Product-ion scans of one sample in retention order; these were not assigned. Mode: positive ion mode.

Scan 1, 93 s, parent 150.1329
91.055 = 8
103.052 = 8
104.014 = 8
106.062 = 7
116.930 = 6
118.060 = 8
119.960 = 3
120.079 = 14
133.869 = 7
134.096 = 43
134.944 = 10
135.103 = 100
136.106 = 24
137.077 = 5

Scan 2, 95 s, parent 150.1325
94.065 = 6
104.053 = 9
116.928 = 6
117.059 = 6
118.065 = 6
120.079 = 14
121.087 = 7
122.059 = 6
134.096 = 55
134.942 = 7
135.016 = 8
135.103 = 100
135.880 = 4
136.063 = 5
136.107 = 16
137.098 = 7
148.109 = 7
150.130 = 29

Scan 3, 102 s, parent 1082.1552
143.071 = 8
144.081 = 100
144.161 = 3
145.066 = 16
145.087 = 14
146.086 = 4
159.066 = 5
161.105 = 55
161.132 = 8
161.158 = 4
162.111 = 7
827.655 = 7
847.670 = 2
894.230 = 4
922.045 = 4
1040.940 = 4

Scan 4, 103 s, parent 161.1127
77.111 = 12
91.053 = 16
98.962 = 13
101.949 = 35
102.033 = 21
105.052 = 14
115.054 = 72
116.058 = 28
116.928 = 30
117.018 = 11
117.056 = 100
118.064 = 41
119.046 = 23
122.945 = 14
127.057 = 14
128.046 = 33
128.065 = 22
129.049 = 22
130.067 = 14
135.048 = 23
141.050 = 12
142.061 = 19
143.071 = 67
144.079 = 93
144.147 = 5
145.063 = 26
145.083 = 17
146.055 = 18
155.063 = 28
156.061 = 38
157.101 = 11

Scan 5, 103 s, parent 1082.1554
115.054 = 5
117.069 = 7
144.049 = 4
144.080 = 100
145.081 = 16
146.091 = 7
155.058 = 6
160.896 = 5
161.106 = 84
162.111 = 12
164.092 = 3
283.736 = 6
657.694 = 2
868.734 = 4
891.328 = 6
905.657 = 9
922.014 = 8
923.030 = 5
924.034 = 4
943.967 = 4
962.669 = 6

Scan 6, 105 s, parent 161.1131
44.995 = 7
91.053 = 9
92.060 = 7
101.945 = 18
102.045 = 10
102.945 = 10
103.051 = 11
115.054 = 74
116.051 = 27
116.919 = 6
117.068 = 88
117.963 = 9
118.075 = 10
119.890 = 9
120.055 = 10
125.897 = 7
126.043 = 10
127.054 = 32
128.050 = 11
128.060 = 9
129.039 = 12
130.062 = 10
132.083 = 11
133.977 = 14
134.905 = 6
140.048 = 10
140.956 = 8
142.065 = 31
143.072 = 100
143.099 = 9
144.080 = 71
145.066 = 10
145.081 = 32
152.956 = 9
155.061 = 38
156.070 = 9

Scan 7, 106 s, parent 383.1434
116.047 = 14
118.008 = 16
132.083 = 14
136.058 = 15
144.078 = 17
159.090 = 18
161.103 = 10
205.906 = 10
221.012 = 56
223.030 = 100
225.028 = 53
226.031 = 14
227.050 = 12
227.749 = 11
234.941 = 20
239.019 = 10
241.035 = 31
241.072 = 9
242.034 = 16
243.110 = 18
250.113 = 10
250.964 = 19
253.207 = 14
270.996 = 9
279.079 = 11
281.862 = 21
302.875 = 11
309.215 = 12
311.905 = 13
313.203 = 10
314.211 = 12
315.203 = 12
329.036 = 15
335.840 = 12
357.891 = 13
361.908 = 11

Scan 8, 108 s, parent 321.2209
117.065 = 8
130.049 = 9
135.032 = 8
136.927 = 9
139.072 = 10
143.071 = 8
144.080 = 100
145.081 = 11
145.128 = 3
150.087 = 7
161.070 = 7
161.106 = 19
163.120 = 6
164.107 = 9
185.899 = 10
193.029 = 7
196.902 = 9
230.931 = 12
235.081 = 9
249.949 = 6
264.901 = 7
274.849 = 6
288.905 = 12
294.906 = 8
304.158 = 6

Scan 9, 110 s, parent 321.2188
91.055 = 7
101.072 = 8
115.052 = 9
117.070 = 8
118.071 = 6
121.061 = 6
122.101 = 5
127.054 = 7
136.933 = 6
140.984 = 6
143.074 = 7
144.079 = 100
145.082 = 19
146.142 = 6
146.166 = 4
161.109 = 19
167.083 = 8
170.923 = 5
192.880 = 5
197.884 = 3
202.964 = 4
203.943 = 8
204.908 = 8
212.927 = 3
223.004 = 7
231.931 = 9
238.013 = 7
245.050 = 9
260.983 = 7
261.820 = 4
264.862 = 4
264.937 = 6
314.931 = 7

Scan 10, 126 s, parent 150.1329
91.056 = 12
106.061 = 12
107.075 = 11
116.930 = 21
117.982 = 8
120.079 = 28
121.085 = 13
134.097 = 63
134.939 = 9
135.102 = 100
136.109 = 17

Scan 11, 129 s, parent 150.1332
96.079 = 11
105.058 = 9
106.062 = 10
107.077 = 8
117.068 = 6
117.933 = 6
118.067 = 6
120.080 = 16
121.085 = 10
132.080 = 10
134.096 = 33
134.944 = 8
135.103 = 100
136.086 = 5
136.106 = 25

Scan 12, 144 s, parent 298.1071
94.038 = 11
97.024 = 8
119.053 = 6
119.834 = 5
127.017 = 14
132.924 = 13
136.061 = 100
137.061 = 10
138.915 = 9
139.009 = 12
144.932 = 13
149.055 = 10
153.128 = 9
156.890 = 7
158.933 = 9
159.134 = 11
162.975 = 17
167.076 = 11
189.893 = 13
194.908 = 8
195.963 = 10
199.056 = 11
207.899 = 12
210.957 = 13
216.895 = 12
220.903 = 11
220.994 = 6
221.060 = 8
230.959 = 9
235.106 = 10
239.894 = 7
239.934 = 11
256.904 = 8
270.921 = 15
279.904 = 9
288.902 = 8

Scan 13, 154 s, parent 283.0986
95.083 = 9
129.106 = 7
131.004 = 9
134.979 = 9
136.062 = 100
137.066 = 20
138.062 = 11
138.093 = 7
149.004 = 12
151.018 = 7
168.915 = 9
181.990 = 8
182.956 = 9
191.024 = 6
196.911 = 11
198.955 = 9
202.058 = 7
205.056 = 8
211.941 = 6
212.974 = 10
220.025 = 7
221.995 = 10
223.132 = 7
233.969 = 14
234.938 = 9
235.885 = 11
239.937 = 11
242.000 = 9
242.933 = 12
245.892 = 9
256.923 = 10
260.913 = 9
267.991 = 7
281.094 = 7
281.128 = 11
281.151 = 9

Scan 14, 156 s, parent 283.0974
105.068 = 5
109.101 = 5
112.081 = 4
113.071 = 5
120.978 = 5
129.104 = 6
136.061 = 100
136.136 = 4
137.065 = 13
138.064 = 10
140.984 = 6
141.091 = 4
142.986 = 5
146.992 = 5
152.096 = 5
162.092 = 5
162.978 = 6
163.985 = 5
174.969 = 6
193.931 = 5
200.883 = 7
206.907 = 5
211.148 = 4
216.081 = 12
220.137 = 7
221.050 = 5
223.121 = 4
227.110 = 5
240.939 = 8
244.935 = 7
245.895 = 4
248.166 = 8
251.945 = 4
253.096 = 5
256.163 = 7
264.905 = 5

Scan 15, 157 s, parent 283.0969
94.038 = 10
120.086 = 15
127.086 = 17
129.101 = 22
130.094 = 10
135.034 = 11
135.115 = 9
136.061 = 100
137.064 = 12
137.135 = 10
150.092 = 11
152.051 = 11
154.939 = 11
165.006 = 12
173.092 = 11
181.084 = 13
183.141 = 12
191.927 = 10
192.071 = 14
197.090 = 10
201.187 = 12
204.100 = 10
216.936 = 12
220.066 = 10
222.149 = 11
223.031 = 11
230.149 = 11
234.938 = 11
235.103 = 12
235.924 = 11
239.933 = 14
240.134 = 10
244.163 = 11
245.932 = 14
263.908 = 11
264.147 = 11

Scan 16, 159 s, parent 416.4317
112.050 = 87
116.036 = 18
128.107 = 16
129.097 = 15
136.060 = 100
138.051 = 20
158.965 = 16
167.081 = 15
192.078 = 28
200.147 = 16
201.091 = 15
212.109 = 15
216.087 = 37
228.098 = 17
231.137 = 16
232.152 = 25
234.094 = 14
238.158 = 21
241.094 = 15
263.078 = 19
270.106 = 17
272.072 = 19
275.163 = 19
275.890 = 18
284.877 = 15
285.149 = 20
319.209 = 19
332.071 = 29
340.135 = 20
357.213 = 15
358.117 = 15
368.067 = 23
381.886 = 21
394.085 = 15
397.201 = 15
414.126 = 15

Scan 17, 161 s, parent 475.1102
112.054 = 29
119.035 = 14
120.082 = 18
129.100 = 19
136.060 = 100
137.063 = 16
140.069 = 15
149.038 = 13
152.057 = 42
167.130 = 13
169.068 = 14
169.094 = 14
173.090 = 16
201.128 = 19
216.083 = 43
217.092 = 16
223.061 = 17
248.116 = 14
261.129 = 16
314.060 = 13
320.718 = 15
332.998 = 17
348.202 = 16
355.050 = 13
358.102 = 15
381.684 = 19
398.860 = 18
403.184 = 17
415.996 = 17
418.903 = 14
432.213 = 17
443.192 = 17
458.718 = 22
465.027 = 14
468.182 = 14
473.239 = 15

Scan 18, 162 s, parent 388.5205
112.049 = 54
112.098 = 14
113.048 = 15
129.099 = 13
130.054 = 13
135.028 = 14
136.062 = 100
152.055 = 14
157.089 = 15
183.061 = 13
196.998 = 13
203.103 = 13
212.182 = 14
226.152 = 41
227.065 = 13
235.876 = 17
256.095 = 14
257.182 = 14
258.139 = 18
258.204 = 14
272.161 = 17
308.166 = 13
309.089 = 14
309.681 = 15
312.120 = 17
324.866 = 13
335.188 = 24
340.235 = 17
351.090 = 13
352.737 = 13
355.230 = 14
357.214 = 16
361.954 = 14
369.203 = 15
372.441 = 14
386.228 = 23

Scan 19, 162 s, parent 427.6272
112.049 = 31
115.084 = 17
129.100 = 44
136.061 = 100
147.115 = 18
151.040 = 19
152.051 = 17
167.048 = 17
168.109 = 21
170.102 = 19
171.118 = 18
185.167 = 17
216.088 = 44
230.101 = 18
242.189 = 20
267.119 = 20
271.184 = 18
285.190 = 21
304.172 = 18
307.182 = 21
311.382 = 24
314.162 = 22
342.106 = 19
348.065 = 20
352.793 = 20
355.227 = 20
373.113 = 24
385.660 = 22
385.700 = 20
398.352 = 17
400.186 = 18
405.858 = 21
420.845 = 16
421.212 = 20
421.265 = 21
423.253 = 24

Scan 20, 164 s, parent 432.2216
112.049 = 60
117.102 = 17
129.102 = 17
135.032 = 17
136.060 = 100
148.066 = 16
152.056 = 64
161.088 = 17
167.127 = 21
171.074 = 16
173.089 = 16
189.093 = 16
191.005 = 19
200.139 = 17
213.919 = 20
216.087 = 33
219.158 = 18
225.099 = 19
230.122 = 20
231.094 = 18
232.086 = 23
239.108 = 20
264.086 = 17
285.046 = 17
287.112 = 22
293.091 = 19
300.163 = 17
305.044 = 17
313.179 = 18
330.985 = 16
333.176 = 16
348.147 = 23
353.881 = 17
391.262 = 19
421.731 = 16
428.057 = 17

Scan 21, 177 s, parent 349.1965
112.052 = 60
116.075 = 61
123.082 = 83
129.103 = 83
132.015 = 67
132.079 = 63
133.035 = 65
136.089 = 63
137.061 = 68
152.946 = 81
156.113 = 91
165.101 = 68
172.080 = 67
193.063 = 73
203.027 = 77
205.073 = 80
213.843 = 63
217.925 = 63
224.169 = 69
229.070 = 64
231.165 = 80
236.968 = 100
239.096 = 76
249.183 = 73
251.012 = 84
253.094 = 67
258.070 = 61
265.956 = 85
268.079 = 65
275.947 = 79
277.095 = 67
292.115 = 61
302.789 = 76
318.125 = 84
320.134 = 79
347.152 = 83

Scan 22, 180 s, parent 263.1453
103.056 = 19
111.021 = 12
116.069 = 15
120.080 = 100
120.102 = 14
121.083 = 15
122.062 = 21
128.057 = 16
132.077 = 16
132.945 = 13
134.944 = 15
136.933 = 12
137.040 = 14
137.985 = 18
139.013 = 16
146.094 = 16
148.085 = 15
159.013 = 19
159.088 = 16
160.080 = 16
162.932 = 14
165.997 = 12
166.120 = 16
169.067 = 20
177.985 = 15
180.942 = 16
181.063 = 12
186.934 = 16
191.071 = 14
201.922 = 16
202.941 = 16
203.043 = 15
219.081 = 18
230.953 = 18
244.947 = 16
255.079 = 13

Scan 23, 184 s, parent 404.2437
93.070 = 12
104.106 = 100
110.072 = 12
124.075 = 10
129.097 = 13
132.100 = 41
133.103 = 10
146.896 = 12
147.077 = 10
155.122 = 10
169.050 = 11
174.128 = 11
175.114 = 11
181.066 = 12
187.104 = 10
193.143 = 10
194.983 = 12
219.052 = 11
225.165 = 11
233.066 = 10
240.134 = 10
244.141 = 10
267.099 = 10
273.999 = 11
276.886 = 12
281.321 = 13
285.049 = 16
292.057 = 11
326.094 = 10
327.133 = 12
327.893 = 12
331.224 = 10
344.166 = 11
349.179 = 12
368.090 = 10
380.134 = 16

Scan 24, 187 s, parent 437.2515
107.081 = 47
107.962 = 46
115.039 = 55
116.067 = 54
120.078 = 78
129.100 = 100
140.085 = 61
165.093 = 55
175.082 = 54
182.028 = 56
191.115 = 54
208.137 = 45
212.141 = 54
227.044 = 45
228.134 = 49
233.044 = 48
235.020 = 54
245.062 = 57
247.956 = 49
249.126 = 52
253.173 = 44
270.191 = 43
271.121 = 46
305.106 = 49
306.861 = 43
308.030 = 45
318.168 = 58
324.005 = 55
339.156 = 47
341.233 = 57
349.384 = 47
374.090 = 44
399.218 = 45
408.231 = 43
410.225 = 59
411.272 = 44

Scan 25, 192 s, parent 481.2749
102.053 = 57
115.071 = 72
120.083 = 59
129.099 = 98
130.049 = 62
130.085 = 65
157.124 = 67
180.100 = 87
183.117 = 59
187.067 = 66
199.074 = 59
204.962 = 61
226.157 = 61
229.145 = 60
244.051 = 59
249.117 = 71
256.097 = 59
258.141 = 56
263.116 = 58
265.105 = 63
272.127 = 61
279.116 = 65
281.128 = 58
282.073 = 55
287.142 = 61
300.876 = 63
305.736 = 58
307.213 = 55
311.188 = 62
332.101 = 59
348.897 = 100
407.242 = 58
414.046 = 61
428.892 = 55
444.286 = 55
472.187 = 56

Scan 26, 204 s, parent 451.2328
100.110 = 16
101.068 = 15
104.106 = 20
120.079 = 100
125.062 = 15
139.009 = 16
143.113 = 19
166.082 = 14
167.081 = 16
169.060 = 14
178.020 = 18
183.150 = 22
195.118 = 19
201.126 = 19
216.143 = 18
229.046 = 18
229.091 = 22
233.166 = 17
239.053 = 16
239.115 = 14
246.076 = 18
249.095 = 17
266.085 = 23
281.130 = 21
292.911 = 15
295.981 = 14
309.117 = 16
309.926 = 19
318.868 = 16
323.393 = 19
330.113 = 16
348.114 = 19
361.916 = 18
392.830 = 16
409.185 = 17
430.254 = 15

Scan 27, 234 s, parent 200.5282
96.937 = 19
101.949 = 18
109.094 = 19
112.987 = 21
114.967 = 22
115.981 = 21
117.931 = 20
120.952 = 19
122.945 = 32
124.985 = 19
127.938 = 17
131.088 = 21
131.971 = 17
135.939 = 15
137.964 = 38
138.957 = 15
140.913 = 20
140.957 = 86
152.907 = 17
152.973 = 18
154.061 = 17
158.971 = 81
159.945 = 15
160.969 = 17
164.975 = 16
165.989 = 21
168.964 = 17
176.979 = 100
177.967 = 19
178.976 = 25
180.948 = 15
181.982 = 14
183.031 = 18
191.933 = 22
194.989 = 16
195.044 = 20

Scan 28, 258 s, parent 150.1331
91.049 = 3
93.071 = 3
94.063 = 6
95.085 = 4
100.056 = 3
105.066 = 4
106.064 = 4
107.073 = 7
109.082 = 3
115.055 = 5
116.930 = 3
117.068 = 4
118.063 = 4
118.078 = 3
120.079 = 11
121.081 = 4
132.078 = 6
134.096 = 67
134.942 = 4
135.103 = 100
136.106 = 14
137.042 = 3
137.105 = 4
138.088 = 4
148.114 = 4

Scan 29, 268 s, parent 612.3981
104.107 = 64
105.109 = 80
119.031 = 61
120.080 = 53
147.087 = 57
153.045 = 66
184.072 = 63
192.043 = 53
207.090 = 56
222.132 = 64
234.905 = 52
239.087 = 57
239.247 = 59
253.097 = 53
270.172 = 60
273.094 = 75
284.931 = 52
299.263 = 63
323.140 = 100
325.148 = 85
345.097 = 70
351.217 = 58
379.149 = 55
387.225 = 55
392.711 = 55
393.122 = 58
442.244 = 55
456.262 = 64
460.848 = 67
480.239 = 60
491.032 = 53
522.669 = 67
568.379 = 58
595.380 = 85
610.279 = 55
610.350 = 59

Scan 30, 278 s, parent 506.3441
123.115 = 75
147.070 = 70
163.110 = 80
175.112 = 79
191.068 = 73
194.995 = 70
195.100 = 63
204.171 = 65
205.082 = 69
213.157 = 62
233.075 = 82
257.977 = 73
258.188 = 68
258.950 = 82
277.002 = 83
285.210 = 83
295.075 = 99
295.848 = 73
297.033 = 80
315.158 = 76
321.157 = 100
349.102 = 75
351.964 = 80
357.417 = 75
365.172 = 77
369.050 = 72
383.113 = 94
395.822 = 89
396.856 = 83
400.137 = 85
402.059 = 66
405.153 = 63
417.170 = 73
421.241 = 65
441.221 = 86
470.295 = 69

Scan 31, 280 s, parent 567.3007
111.085 = 38
123.042 = 46
151.032 = 38
158.026 = 41
177.089 = 38
178.164 = 32
180.105 = 37
193.080 = 32
194.123 = 43
225.066 = 32
235.130 = 39
236.129 = 32
244.122 = 36
249.154 = 50
267.118 = 34
275.044 = 38
277.187 = 43
278.106 = 32
289.166 = 39
293.173 = 36
295.156 = 32
323.125 = 36
325.088 = 37
330.149 = 32
337.246 = 37
384.859 = 36
415.099 = 38
426.694 = 34
428.876 = 32
453.736 = 46
469.393 = 43
504.254 = 59
505.281 = 34
510.353 = 34
523.283 = 36
565.265 = 100

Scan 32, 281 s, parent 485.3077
95.052 = 4
109.103 = 4
158.085 = 4
211.093 = 4
223.091 = 4
225.144 = 4
227.050 = 4
237.198 = 4
248.063 = 4
292.972 = 4
319.238 = 5
320.243 = 9
329.810 = 4
337.253 = 43
338.252 = 15
339.264 = 4
355.267 = 6
366.285 = 5
381.206 = 4
401.687 = 4
412.284 = 100
413.290 = 45
414.292 = 13
430.293 = 64
431.301 = 18
432.297 = 9
448.301 = 8
450.326 = 5
457.251 = 4
466.317 = 12
467.280 = 4
467.322 = 5
474.257 = 6
476.796 = 4
483.264 = 6
483.294 = 4

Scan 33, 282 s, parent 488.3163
109.100 = 30
119.049 = 22
124.082 = 27
126.023 = 28
150.127 = 23
153.089 = 20
161.131 = 27
166.067 = 22
169.091 = 19
178.050 = 28
191.104 = 20
203.038 = 22
209.086 = 23
214.071 = 23
249.158 = 25
267.070 = 22
277.102 = 24
287.055 = 21
293.177 = 20
294.108 = 20
299.116 = 23
308.111 = 29
308.890 = 20
309.972 = 20
315.144 = 21
327.119 = 22
369.183 = 23
408.268 = 26
412.276 = 23
413.266 = 67
414.268 = 41
456.748 = 28
470.280 = 100
471.294 = 60
472.291 = 30
474.255 = 30

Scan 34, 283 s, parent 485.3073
114.087 = 57
118.080 = 67
141.051 = 57
161.136 = 61
181.087 = 61
185.089 = 63
189.131 = 54
221.143 = 52
237.115 = 60
238.146 = 68
239.090 = 62
259.129 = 55
289.153 = 100
292.898 = 51
297.168 = 67
304.120 = 51
308.226 = 60
313.154 = 57
330.928 = 93
337.261 = 64
351.187 = 52
383.218 = 57
391.173 = 57
397.058 = 53
397.213 = 52
398.133 = 60
430.300 = 89
432.201 = 63
437.246 = 58
438.071 = 58
455.719 = 66
467.314 = 57
468.204 = 51
470.276 = 72
483.245 = 73
483.306 = 64

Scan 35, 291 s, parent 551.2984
127.028 = 69
136.086 = 66
139.074 = 91
145.052 = 61
181.133 = 100
185.118 = 64
203.146 = 66
203.177 = 70
231.129 = 61
259.068 = 79
267.112 = 73
277.140 = 65
293.129 = 91
295.115 = 68
297.047 = 64
311.069 = 90
313.091 = 64
313.137 = 78
323.151 = 69
329.954 = 82
339.185 = 82
340.113 = 61
341.241 = 81
347.175 = 73
351.195 = 73
360.879 = 82
375.303 = 78
380.173 = 68
441.832 = 79
447.202 = 90
449.322 = 79
450.867 = 62
473.750 = 73
481.269 = 74
497.288 = 66
549.228 = 73

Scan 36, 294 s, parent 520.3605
109.100 = 70
129.070 = 70
157.099 = 65
164.149 = 61
169.057 = 69
171.022 = 62
190.011 = 80
206.198 = 73
211.093 = 73
235.109 = 100
239.065 = 74
239.176 = 65
267.086 = 73
275.187 = 69
277.131 = 62
279.119 = 74
280.088 = 68
291.153 = 61
309.159 = 73
323.186 = 65
331.152 = 65
333.107 = 65
334.878 = 74
338.072 = 68
350.092 = 72
358.953 = 69
365.221 = 86
376.145 = 61
376.260 = 69
383.163 = 65
388.142 = 69
404.300 = 65
414.135 = 64
443.854 = 62
465.250 = 70
502.329 = 67

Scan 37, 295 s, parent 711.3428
119.083 = 71
123.073 = 68
132.986 = 61
139.044 = 55
166.051 = 75
181.111 = 57
223.148 = 79
225.102 = 100
239.197 = 59
243.132 = 59
245.200 = 57
261.129 = 57
319.077 = 53
343.174 = 64
363.212 = 72
365.190 = 57
378.220 = 83
395.208 = 56
406.223 = 63
421.212 = 73
423.191 = 85
425.163 = 59
425.216 = 69
432.896 = 65
467.825 = 68
480.304 = 71
489.142 = 63
519.802 = 53
558.732 = 81
599.307 = 59
647.310 = 72
651.392 = 60
670.574 = 59
709.332 = 68
709.401 = 72
709.438 = 60

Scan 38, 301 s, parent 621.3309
140.970 = 77
159.119 = 65
167.071 = 67
179.068 = 63
189.093 = 67
195.112 = 68
206.018 = 59
210.083 = 56
211.096 = 59
213.143 = 74
235.167 = 62
238.116 = 64
263.905 = 58
270.139 = 58
295.153 = 74
309.118 = 58
319.142 = 97
324.149 = 70
333.136 = 86
347.093 = 55
347.127 = 79
365.122 = 68
365.203 = 56
382.887 = 64
389.189 = 69
410.196 = 100
410.845 = 58
421.143 = 58
429.862 = 65
434.222 = 82
440.988 = 65
459.256 = 62
477.253 = 67
514.205 = 79
564.241 = 55
619.243 = 83

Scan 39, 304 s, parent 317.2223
105.068 = 56
107.084 = 16
109.061 = 27
109.099 = 16
116.988 = 19
117.067 = 20
128.057 = 15
129.067 = 40
131.098 = 14
133.104 = 21
135.083 = 18
137.140 = 16
139.076 = 23
141.027 = 15
144.092 = 14
145.099 = 16
147.117 = 100
148.078 = 18
149.058 = 15
152.956 = 14
157.102 = 36
159.117 = 16
161.132 = 19
169.081 = 15
170.042 = 16
171.082 = 14
171.115 = 31
172.129 = 19
179.036 = 15
181.099 = 26
185.092 = 15
198.134 = 20
199.153 = 26
227.014 = 14
237.112 = 16
252.189 = 15

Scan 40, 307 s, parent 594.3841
44.915 = 15
104.106 = 100
107.967 = 14
132.102 = 77
133.102 = 15
178.113 = 15
179.105 = 15
223.103 = 15
223.130 = 17
224.124 = 13
243.057 = 20
257.035 = 14
261.946 = 14
264.160 = 15
267.115 = 15
305.040 = 14
327.086 = 19
345.175 = 13
347.178 = 16
367.251 = 14
411.155 = 17
416.228 = 22
417.221 = 16
418.101 = 15
425.138 = 15
438.316 = 16
475.545 = 16
488.803 = 16
488.882 = 14
537.275 = 15
558.358 = 15
561.304 = 15
576.348 = 34
577.291 = 14
577.356 = 16
592.343 = 27

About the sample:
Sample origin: Acropora yongei
Acquired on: maXis
Method: C18 UPLC, positive ESI, maXis Q-TOF
Material: coral tissue extract
Extract: 70% methanol
Study: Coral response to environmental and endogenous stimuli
